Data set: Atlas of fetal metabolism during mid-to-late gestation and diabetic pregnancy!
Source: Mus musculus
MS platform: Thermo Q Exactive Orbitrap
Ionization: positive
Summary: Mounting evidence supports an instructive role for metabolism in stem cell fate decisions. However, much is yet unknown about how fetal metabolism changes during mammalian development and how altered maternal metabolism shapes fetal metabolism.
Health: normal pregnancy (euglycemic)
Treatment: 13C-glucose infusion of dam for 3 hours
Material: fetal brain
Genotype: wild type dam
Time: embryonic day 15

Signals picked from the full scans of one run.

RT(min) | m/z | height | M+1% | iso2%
18.77 | 200.9343 | 9.4e3 | - | -
18.82 | 122.9452 | 1.4e5 | - | -
18.82 | 606.7501 | 5.5e4 | - | -
18.82 | 444.7940 | 5.1e4 | - | -
18.82 | 284.8362 | 3.6e4 | - | -
18.82 | 644.7057 | 3.5e4 | 28 | 45
18.82 | 94.9394 | 3.0e4 | - | -
18.82 | 176.9365 | 2.9e4 | - | -
18.82 | 94.9540 | 2.8e4 | - | -
18.82 | 744.6609 | 2.7e4 | - | -
18.82 | 400.7660 | 2.5e4 | - | -
18.82 | 160.8766 | 2.4e4 | - | -
18.82 | 160.8465 | 2.3e4 | - | -
18.82 | 160.8937 | 2.2e4 | - | -
18.82 | 608.7481 | 2.0e4 | - | -
18.82 | 160.9544 | 1.9e4 | - | -
18.82 | 346.8361 | 1.6e4 | - | -
18.82 | 806.6614 | 1.4e4 | - | -
18.82 | 124.9433 | 1.3e4 | - | -
18.82 | 582.7051 | 1.3e4 | - | -
18.82 | 684.6907 | 1.2e4 | - | -
18.82 | 240.8855 | 1.1e4 | - | -
18.82 | 626.7225 | 1.1e4 | - | -
18.82 | 546.7481 | 1.1e4 | - | -
18.82 | 160.8923 | 1.0e4 | - | -
18.82 | 808.6582 | 1.0e4 | - | -
18.82 | 882.5698 | 8.9e3 | - | -
18.82 | 653.6906 | 8.5e3 | - | -
18.82 | 784.6127 | 8.2e3 | - | -
18.82 | 664.6771 | 6.9e3 | - | -
18.88 | 360.8120 | 1.9e5 | - | -
18.88 | 322.8564 | 1.8e5 | - | -
18.88 | 218.8649 | 1.2e5 | - | -
18.88 | 422.8122 | 8.2e4 | - | -
18.88 | 262.8545 | 7.2e4 | - | -
18.88 | 362.8098 | 6.1e4 | - | -
18.88 | 176.8826 | 4.5e4 | - | -
18.88 | 94.9194 | 4.3e4 | - | -
18.88 | 176.8120 | 4.3e4 | - | -
18.88 | 172.9187 | 3.9e4 | - | -
18.88 | 338.8044 | 3.6e4 | - | -
18.88 | 94.9050 | 3.4e4 | - | -
18.88 | 194.8761 | 3.0e4 | - | -
18.88 | 524.7660 | 2.6e4 | - | -
18.88 | 94.9329 | 2.4e4 | - | -
18.88 | 421.1712 | 2.4e4 | - | -
18.88 | 94.9322 | 2.1e4 | - | -
18.88 | 280.8265 | 2.1e4 | - | -
18.88 | 164.8969 | 2.0e4 | - | -
18.88 | 176.8644 | 2.0e4 | - | -
18.88 | 562.7218 | 1.9e4 | - | -
18.88 | 844.6172 | 1.9e4 | - | -
18.88 | 498.7236 | 1.6e4 | - | -
18.88 | 724.6784 | 1.6e4 | - | -
18.88 | 746.6603 | 1.6e4 | - | -
18.88 | 356.7762 | 1.6e4 | - | -
18.88 | 798.5906 | 1.5e4 | - | -
18.88 | 446.7919 | 1.5e4 | - | -
18.88 | 578.6955 | 1.5e4 | - | -
18.88 | 273.0722 | 1.5e4 | - | -
18.88 | 380.7819 | 1.4e4 | - | -
18.88 | 178.8465 | 1.4e4 | - | -
18.88 | 944.5736 | 1.3e4 | - | -
18.88 | 778.6072 | 1.3e4 | - | -
18.88 | 250.0629 | 1.2e4 | - | -
18.88 | 691.6786 | 1.2e4 | - | -
18.88 | 846.6160 | 1.2e4 | - | -
18.88 | 610.7008 | 1.1e4 | - | -
18.88 | 178.8987 | 1.1e4 | - | -
18.88 | 508.7923 | 1.1e4 | - | -
18.88 | 436.7228 | 1.1e4 | - | -
18.88 | 782.6150 | 1.1e4 | - | -
18.88 | 922.5900 | 1.0e4 | - | -
18.88 | 302.8082 | 1.0e4 | - | -
18.88 | 633.7136 | 9.6e3 | - | -
18.88 | 708.7034 | 9.5e3 | - | -
18.88 | 946.5689 | 9.3e3 | - | -
18.88 | 351.1297 | 9.1e3 | - | -
18.88 | 591.7234 | 9.0e3 | - | -
18.88 | 710.6562 | 9.0e3 | - | -
18.88 | 351.0974 | 8.7e3 | - | -
18.88 | 780.6070 | 8.6e3 | - | -
18.88 | 220.8630 | 8.6e3 | - | -
18.88 | 703.6686 | 8.3e3 | - | -
18.88 | 668.6642 | 8.0e3 | - | -
18.88 | 246.8807 | 7.0e3 | - | -
18.94 | 238.8745 | 2.2e5 | - | -
18.94 | 438.7861 | 1.5e5 | - | -
18.94 | 288.0053 | 1.2e5 | 9 | 16
18.94 | 180.8707 | 1.1e5 | - | -
18.94 | 476.7418 | 1.1e5 | - | -
18.94 | 234.8388 | 1.0e5 | - | -
18.94 | 460.7679 | 9.6e4 | - | -
18.94 | 79.9900 | 9.5e4 | - | -
18.94 | 638.6976 | 9.3e4 | - | -
18.94 | 316.7839 | 9.1e4 | - | -
18.94 | 622.7238 | 8.8e4 | 10 | 46
18.94 | 538.7420 | 8.5e4 | - | -
18.94 | 277.0935 | 7.6e4 | 17 | -
18.94 | 198.9220 | 6.6e4 | - | -
18.94 | 522.7681 | 6.5e4 | - | -
18.94 | 398.7680 | 6.2e4 | - | -
18.94 | 440.7841 | 6.0e4 | - | -
18.94 | 660.6795 | 5.4e4 | 30 | 55
18.94 | 232.0393 | 5.2e4 | - | -
18.94 | 640.6960 | 5.1e4 | 29 | 32
18.94 | 240.8726 | 5.0e4 | - | -
18.94 | 414.7421 | 4.9e4 | - | -
18.94 | 478.7399 | 4.8e4 | - | -
18.94 | 354.7780 | 4.2e4 | - | -
18.94 | 560.7238 | 4.1e4 | - | -
18.94 | 540.7400 | 4.0e4 | - | -
18.94 | 760.6354 | 3.8e4 | - | -
18.94 | 324.8541 | 3.7e4 | - | -
18.94 | 676.6533 | 3.6e4 | - | -
18.94 | 370.7523 | 3.4e4 | - | -
18.94 | 462.7657 | 3.3e4 | - | -
18.94 | 722.6790 | 3.2e4 | - | -
18.94 | 576.6975 | 3.1e4 | - | -
18.94 | 738.6525 | 2.9e4 | - | -
18.94 | 254.8638 | 2.8e4 | - | -
18.94 | 762.6338 | 2.4e4 | - | -
18.94 | 424.8099 | 2.3e4 | - | -
18.94 | 740.6516 | 2.3e4 | 62 | 63
18.94 | 776.6088 | 2.3e4 | - | -
18.94 | 222.9009 | 2.1e4 | - | -
18.94 | 860.5911 | 2.1e4 | - | -
18.94 | 822.6355 | 2.0e4 | - | -
18.94 | 98.9259 | 2.0e4 | - | -
18.94 | 416.7400 | 1.9e4 | - | -
18.94 | 160.8951 | 1.9e4 | - | -
18.94 | 198.8976 | 1.7e4 | - | -
18.94 | 245.9779 | 1.6e4 | - | -
18.94 | 734.6684 | 1.5e4 | - | -
18.94 | 89.0687 | 1.4e4 | - | -
18.94 | 840.6084 | 1.4e4 | 65 | 84
18.94 | 482.7499 | 1.3e4 | - | -
18.94 | 824.6343 | 1.3e4 | - | -
18.94 | 876.5648 | 1.3e4 | - | -
18.94 | 340.8026 | 1.2e4 | - | -
18.94 | 750.6424 | 1.2e4 | - | -
18.94 | 318.7819 | 1.2e4 | - | -
18.94 | 692.6777 | 1.1e4 | - | -
18.94 | 81.9881 | 1.1e4 | - | -
18.94 | 420.7500 | 1.1e4 | - | -
18.94 | 143.9262 | 1.1e4 | - | -
18.94 | 726.6800 | 1.0e4 | - | -
18.94 | 682.6597 | 9.9e3 | - | -
18.94 | 880.5627 | 8.9e3 | - | -
18.94 | 810.6107 | 8.2e3 | - | -
18.94 | 542.7394 | 8.2e3 | - | -
18.94 | 733.6686 | 8.0e3 | - | -
18.94 | 514.6972 | 7.8e3 | - | -
18.94 | 614.6526 | 7.8e3 | - | -
18.94 | 480.7384 | 7.7e3 | - | -
18.94 | 784.6467 | 6.6e3 | - | -
18.99 | 243.9795 | 9.9e4 | - | -
18.99 | 176.8683 | 4.7e4 | - | -
18.99 | 137.9797 | 3.3e4 | - | -
18.99 | 153.9571 | 3.1e4 | - | -
18.99 | 152.9196 | 2.5e4 | - | -
18.99 | 678.6516 | 2.4e4 | - | -
18.99 | 94.9266 | 2.0e4 | - | -
18.99 | 176.8846 | 1.8e4 | - | -
18.99 | 216.9084 | 1.8e4 | - | -
18.99 | 176.8604 | 1.8e4 | - | -
18.99 | 176.8913 | 1.7e4 | - | -
18.99 | 838.6091 | 1.7e4 | - | -
18.99 | 862.5898 | 1.5e4 | - | -
18.99 | 260.8976 | 1.4e4 | - | -
18.99 | 112.9310 | 1.4e4 | - | -
18.99 | 372.7503 | 1.3e4 | - | -
18.99 | 598.6784 | 1.3e4 | - | -
18.99 | 178.8645 | 1.1e4 | - | -
18.99 | 699.6651 | 1.1e4 | - | -
18.99 | 619.6873 | 1.1e4 | - | -
18.99 | 236.8367 | 1.1e4 | - | -
18.99 | 700.6646 | 1.1e4 | - | -
18.99 | 94.9343 | 1.1e4 | - | -
18.99 | 962.5436 | 1.1e4 | - | -
18.99 | 611.7004 | 1.1e4 | - | -
18.99 | 342.8263 | 1.0e4 | - | -
18.99 | 350.0053 | 1.0e4 | - | -
18.99 | 702.6688 | 9.9e3 | - | -
18.99 | 680.6517 | 9.5e3 | - | -
18.99 | 154.9172 | 9.2e3 | - | -
18.99 | 200.9202 | 8.9e3 | - | -
18.99 | 803.6236 | 8.7e3 | - | -
18.99 | 802.6235 | 8.6e3 | - | -
18.99 | 159.9581 | 8.5e3 | - | -
18.99 | 800.5872 | 8.2e3 | - | -
18.99 | 753.6468 | 8.1e3 | - | -
18.99 | 94.9229 | 7.4e3 | - | -
19.05 | 176.8479 | 4.1e4 | - | -
19.05 | 176.8979 | 3.0e4 | - | -
19.05 | 94.9196 | 2.9e4 | - | -
19.05 | 157.9789 | 1.7e4 | - | -
19.05 | 176.9062 | 1.2e4 | - | -
19.05 | 878.5637 | 1.2e4 | - | -
19.05 | 650.6879 | 1.1e4 | - | -
19.05 | 250.0045 | 9.8e3 | - | -
19.05 | 176.8422 | 9.5e3 | - | -
19.11 | 761.6345 | 1.2e4 | - | -
19.11 | 250.0905 | 1.2e4 | - | -
19.11 | 250.0362 | 1.1e4 | - | -
19.11 | 253.0508 | 1.1e4 | - | -
19.11 | 568.7101 | 6.7e3 | - | -
19.17 | 649.6874 | 8.6e3 | - | -
19.17 | 468.2416 | 6.1e3 | - | -
19.23 | 250.0070 | 1.0e4 | - | -
19.23 | 250.0634 | 8.0e3 | - | -
19.28 | 212.0691 | 7.3e3 | - | -
19.46 | 212.1773 | 3.5e4 | - | -
19.46 | 198.0062 | 5.5e3 | - | -
19.46 | 500.6987 | 5.3e3 | - | -
19.46 | 147.1122 | 4.7e3 | - | -
19.52 | 256.8615 | 5.8e3 | - | -
19.57 | 418.7539 | 1.0e4 | - | -
19.57 | 200.1637 | 5.1e3 | - | -
19.57 | 90.1109 | 4.3e3 | - | -
19.57 | 253.1462 | 4.1e3 | - | -
19.63 | 336.8088 | 1.8e4 | - | -
19.63 | 290.8306 | 1.4e4 | - | -
19.63 | 292.8288 | 6.5e3 | - | -
19.69 | 372.7764 | 1.1e4 | - | -
19.69 | 454.7223 | 9.0e3 | - | -
19.69 | 387.9612 | 7.7e3 | - | -
19.69 | 536.6669 | 7.2e3 | - | -
19.69 | 374.7739 | 6.4e3 | - | -
19.69 | 376.8005 | 5.4e3 | - | -
19.69 | 404.7764 | 5.2e3 | - | -
19.69 | 334.7861 | 5.2e3 | - | -
19.69 | 156.9801 | 4.9e3 | - | -
19.69 | 174.9168 | 4.6e3 | - | -
19.75 | 234.8644 | 1.9e4 | - | -
19.75 | 332.7872 | 1.4e4 | - | -
19.75 | 320.8352 | 1.3e4 | - | -
19.75 | 148.0962 | 7.9e3 | - | -
19.75 | 236.8623 | 7.4e3 | - | -
19.75 | 520.6919 | 7.2e3 | - | -
19.75 | 456.7194 | 6.1e3 | - | -
19.75 | 402.7803 | 5.7e3 | - | -
19.75 | 628.7318 | 5.4e3 | - | -
19.75 | 384.7918 | 4.9e3 | - | -
19.75 | 342.1682 | 4.8e3 | - | -
19.75 | 118.0905 | 4.3e3 | - | -
19.75 | 112.0756 | 3.9e3 | - | -
19.80 | 250.8422 | 2.7e4 | - | -
19.80 | 356.8021 | 1.2e4 | - | -
19.80 | 332.8403 | 1.2e4 | - | -
19.80 | 438.7483 | 1.1e4 | - | -
19.80 | 212.8511 | 1.0e4 | - | -
19.80 | 294.8847 | 6.6e3 | - | -
19.80 | 358.8002 | 5.9e3 | - | -
19.80 | 217.0811 | 4.7e3 | - | -
19.86 | 238.8901 | 2.2e4 | - | -
19.86 | 274.8571 | 1.9e4 | - | -
19.86 | 316.8137 | 1.7e4 | - | -
19.86 | 250.8957 | 1.2e4 | - | -
19.86 | 244.8823 | 1.1e4 | - | -
19.86 | 410.8177 | 9.7e3 | - | -
19.86 | 174.8952 | 9.4e3 | - | -
19.86 | 316.8668 | 8.1e3 | - | -
19.86 | 372.8617 | 7.5e3 | - | -
19.86 | 212.9401 | 7.5e3 | - | -
19.86 | 422.7741 | 7.4e3 | - | -
19.86 | 235.9021 | 7.3e3 | - | -
19.86 | 212.9110 | 7.2e3 | - | -
19.86 | 328.8726 | 6.9e3 | - | -
19.86 | 154.9173 | 6.2e3 | - | -
19.86 | 118.1202 | 5.7e3 | - | -
19.86 | 282.8794 | 4.9e3 | - | -
19.92 | 218.8907 | 3.1e4 | - | -
19.92 | 266.8644 | 2.6e4 | - | -
19.92 | 234.8688 | 2.6e4 | - | -
19.92 | 156.9449 | 2.2e4 | - | -
19.92 | 211.9564 | 1.3e4 | - | -
19.92 | 328.8641 | 1.2e4 | - | -
19.92 | 196.8775 | 9.8e3 | - | -
19.92 | 220.8888 | 9.2e3 | - | -
19.92 | 200.9345 | 8.9e3 | - | -
19.92 | 366.8201 | 8.1e3 | - | -
19.92 | 244.9241 | 6.9e3 | - | -
19.92 | 428.8201 | 6.6e3 | - | -
19.92 | 218.0414 | 6.3e3 | - | -
19.92 | 182.9484 | 4.7e3 | - | -
19.92 | 516.8409 | 4.6e3 | - | -
19.98 | 272.0317 | 1.9e4 | - | -
19.98 | 146.9250 | 1.8e4 | - | -
19.98 | 258.8832 | 1.5e4 | - | -
19.98 | 394.8443 | 1.4e4 | - | -
19.98 | 300.8401 | 1.1e4 | - | -
19.98 | 235.9560 | 9.9e3 | - | -
19.98 | 454.8104 | 8.8e3 | - | -
19.98 | 228.0058 | 8.2e3 | - | -
19.98 | 278.9110 | 6.7e3 | - | -
19.98 | 152.9231 | 5.6e3 | - | -
19.98 | 322.9010 | 5.2e3 | - | -
19.98 | 266.9059 | 4.7e3 | - | -
20.04 | 209.0681 | 7.7e4 | 8 | 6
20.04 | 184.9193 | 5.5e4 | - | -
20.04 | 142.0260 | 3.0e4 | - | -
20.04 | 202.9172 | 2.9e4 | - | -
20.04 | 178.9023 | 2.6e4 | - | -
20.04 | 136.9458 | 2.2e4 | - | -
20.04 | 289.9327 | 1.8e4 | - | -
20.04 | 234.9217 | 1.4e4 | - | -
20.04 | 356.8881 | 1.3e4 | - | -
20.04 | 222.9164 | 1.2e4 | - | -
20.04 | 158.9214 | 1.1e4 | - | -
20.04 | 290.9166 | 8.8e3 | - | -
20.04 | 212.1203 | 7.4e3 | - | -
20.04 | 308.8809 | 6.9e3 | - | -
20.04 | 350.8460 | 6.7e3 | - | -
20.04 | 204.9148 | 6.5e3 | - | -
20.04 | 313.9323 | 5.6e3 | - | -
20.04 | 228.9092 | 4.3e3 | - | -
20.04 | 447.3444 | 4.1e3 | - | -
20.10 | 312.8986 | 1.3e4 | - | -
20.10 | 219.9286 | 1.3e4 | - | -
20.10 | 250.8904 | 1.1e4 | - | -
20.10 | 284.8660 | 1.1e4 | - | -
20.10 | 180.9034 | 9.7e3 | - | -
20.10 | 378.8718 | 9.5e3 | - | -
20.10 | 367.9097 | 8.9e3 | - | -
20.16 | 218.8948 | 2.8e4 | - | -
20.16 | 242.9092 | 1.3e4 | - | -
20.16 | 390.8756 | 1.0e4 | - | -
20.16 | 434.8658 | 8.8e3 | - | -
20.16 | 312.8902 | 6.6e3 | - | -
20.21 | 212.0626 | 4.8e4 | - | -
20.21 | 162.0699 | 1.2e4 | - | -
20.21 | 438.8369 | 9.8e3 | - | -
20.21 | 150.0261 | 4.0e3 | - | -
20.28 | 212.1299 | 5.1e4 | - | -
20.28 | 422.8619 | 8.7e3 | - | -
20.28 | 206.1017 | 5.6e3 | - | -
20.33 | 212.1748 | 4.5e4 | - | -
20.33 | 212.0116 | 4.3e4 | - | -
20.33 | 200.9500 | 4.1e3 | - | -
20.33 | 127.0750 | 4.0e3 | - | -
20.39 | 124.0965 | 3.0e4 | - | -
20.39 | 296.9166 | 4.8e3 | - | -
20.39 | 205.1176 | 4.6e3 | - | -
20.45 | 274.9349 | 4.8e3 | - | -
20.51 | 140.9709 | 2.6e4 | - | -
20.51 | 406.8855 | 7.9e3 | - | -
20.51 | 137.0804 | 3.8e3 | - | -
20.56 | 340.9141 | 1.8e4 | - | -
20.56 | 151.0860 | 4.9e3 | - | -
20.56 | 118.0522 | 4.6e3 | - | -
20.56 | 220.9242 | 4.2e3 | - | -
20.63 | 102.0130 | 7.8e3 | - | -
20.63 | 104.0822 | 4.3e3 | - | -
20.68 | 212.1781 | 4.8e4 | - | -
20.68 | 206.9429 | 8.2e3 | - | -
20.68 | 370.2317 | 5.2e3 | - | -
20.68 | 171.1723 | 4.2e3 | - | -
20.68 | 176.1274 | 4.2e3 | - | -
20.68 | 216.1586 | 3.7e3 | - | -
20.74 | 257.1515 | 2.0e4 | - | -
20.74 | 124.0409 | 8.4e3 | - | -
20.74 | 306.9269 | 6.0e3 | - | -
20.80 | 296.9246 | 2.6e4 | - | -
20.80 | 142.9476 | 1.9e4 | - | -
20.80 | 292.9067 | 5.8e3 | - | -
20.85 | 219.9819 | 3.5e4 | - | -
20.85 | 445.1628 | 6.3e3 | - | -
20.85 | 250.9322 | 6.1e3 | - | -
20.85 | 321.9112 | 5.8e3 | - | -
20.85 | 223.9534 | 5.1e3 | - | -
20.85 | 338.8929 | 4.8e3 | - | -
20.85 | 169.0965 | 4.0e3 | - | -
20.92 | 164.9294 | 1.1e4 | - | -
20.92 | 362.8961 | 9.8e3 | - | -
20.92 | 222.9454 | 7.9e3 | - | -
20.92 | 144.0424 | 6.8e3 | - | -
20.92 | 180.9634 | 6.2e3 | - | -
20.92 | 141.0653 | 4.4e3 | - | -
20.92 | 240.9970 | 4.1e3 | - | -
20.92 | 161.9982 | 3.9e3 | - | -
20.97 | 218.9477 | 2.1e4 | - | -
20.97 | 458.8834 | 5.0e3 | - | -
20.97 | 223.9790 | 4.3e3 | - | -
21.03 | 274.9427 | 1.9e4 | - | -
21.03 | 212.1356 | 1.7e4 | - | -
21.03 | 228.9498 | 1.0e4 | - | -
21.03 | 187.9443 | 5.4e3 | - | -
21.03 | 342.1684 | 4.7e3 | - | -
21.09 | 212.0594 | 6.8e4 | - | -
21.09 | 300.9218 | 1.2e4 | - | -
21.09 | 294.0238 | 7.7e3 | - | -
21.09 | 384.9034 | 7.3e3 | - | -
21.09 | 138.0700 | 6.2e3 | - | -
21.09 | 258.9274 | 4.7e3 | - | -
21.09 | 125.0191 | 4.7e3 | - | -
21.09 | 384.2192 | 4.7e3 | - | -
21.14 | 212.0902 | 1.2e5 | - | -
21.14 | 195.9821 | 3.6e4 | - | -
21.14 | 184.9606 | 7.7e3 | - | -
